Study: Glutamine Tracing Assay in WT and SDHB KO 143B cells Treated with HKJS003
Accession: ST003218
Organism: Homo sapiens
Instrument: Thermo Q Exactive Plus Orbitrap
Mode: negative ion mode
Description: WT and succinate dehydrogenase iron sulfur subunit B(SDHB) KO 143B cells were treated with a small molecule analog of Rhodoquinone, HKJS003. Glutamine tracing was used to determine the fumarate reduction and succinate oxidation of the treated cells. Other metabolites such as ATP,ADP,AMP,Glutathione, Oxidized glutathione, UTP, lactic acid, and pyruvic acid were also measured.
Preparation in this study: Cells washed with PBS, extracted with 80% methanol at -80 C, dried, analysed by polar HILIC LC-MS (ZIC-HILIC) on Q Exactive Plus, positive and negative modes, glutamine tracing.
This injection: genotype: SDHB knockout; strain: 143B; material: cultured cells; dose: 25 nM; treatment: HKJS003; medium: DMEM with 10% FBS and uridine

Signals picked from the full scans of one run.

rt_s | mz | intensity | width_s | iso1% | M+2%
536 | 89.036 | 1.2e6 | 11 | - | -
536 | 300.049 | 6.2e5 | 17 | 11 | -
536 | 115.003 | 5.3e5 | 20 | - | -
536 | 119.016 | 4.7e5 | 13 | - | -
537 | 152.046 | 1.3e6 | 4 | - | -
540 | 171.006 | 1.7e6 | 11 | - | -
540 | 117.018 | 8.0e5 | 6 | - | -
541 | 112.039 | 6.2e5 | 30 | - | -
541 | 80.964 | 6.1e5 | 23 | - | -
543 | 152.046 | 7.2e6 | 7 | - | -
543 | 150.039 | 1.3e6 | 7 | - | -
543 | 129.018 | 5.3e5 | 7 | - | -
544 | 426.023 | 7.1e5 | 11 | 10 | 16
547 | 152.046 | 8.2e6 | 6 | - | -
547 | 147.029 | 2.6e6 | 14 | 14 | -
549 | 121.032 | 5.2e6 | 13 | - | -
549 | 210.028 | 2.6e6 | 11 | 4 | -
549 | 117.018 | 2.1e6 | 10 | 15 | -
549 | 119.025 | 9.0e5 | 10 | - | -
549 | 76.038 | 5.2e5 | 10 | - | -
550 | 606.075 | 8.2e7 | 14 | 30 | 8
550 | 302.534 | 5.6e6 | 11 | 22 | -
550 | 105.037 | 8.7e5 | 7 | - | -
550 | 628.057 | 5.3e5 | 18 | - | -
551 | 133.051 | 1.6e6 | 10 | - | -
551 | 402.995 | 1.0e6 | 7 | 10 | 3
551 | 112.050 | 9.4e5 | 22 | - | -
551 | 88.039 | 5.8e5 | 101 | - | -
553 | 481.167 | 4.5e5 | 10 | 25 | 6
556 | 168.990 | 3.4e6 | 13 | 4 | -
556 | 202.072 | 1.6e6 | 22 | 10 | -
556 | 338.989 | 2.5e6 | 10 | 7 | 3
557 | 268.916 | 5.0e5 | 10 | - | -
559 | 399.010 | 4.7e5 | 6 | 12 | -
560 | 105.037 | 6.7e6 | 7 | - | -
560 | 148.023 | 2.4e6 | 7 | - | -
561 | 150.030 | 1.3e7 | 12 | - | -
561 | 106.040 | 6.7e6 | 29 | - | -
561 | 145.013 | 3.7e6 | 12 | 15 | 15
561 | 101.023 | 2.1e6 | 14 | 15 | 23
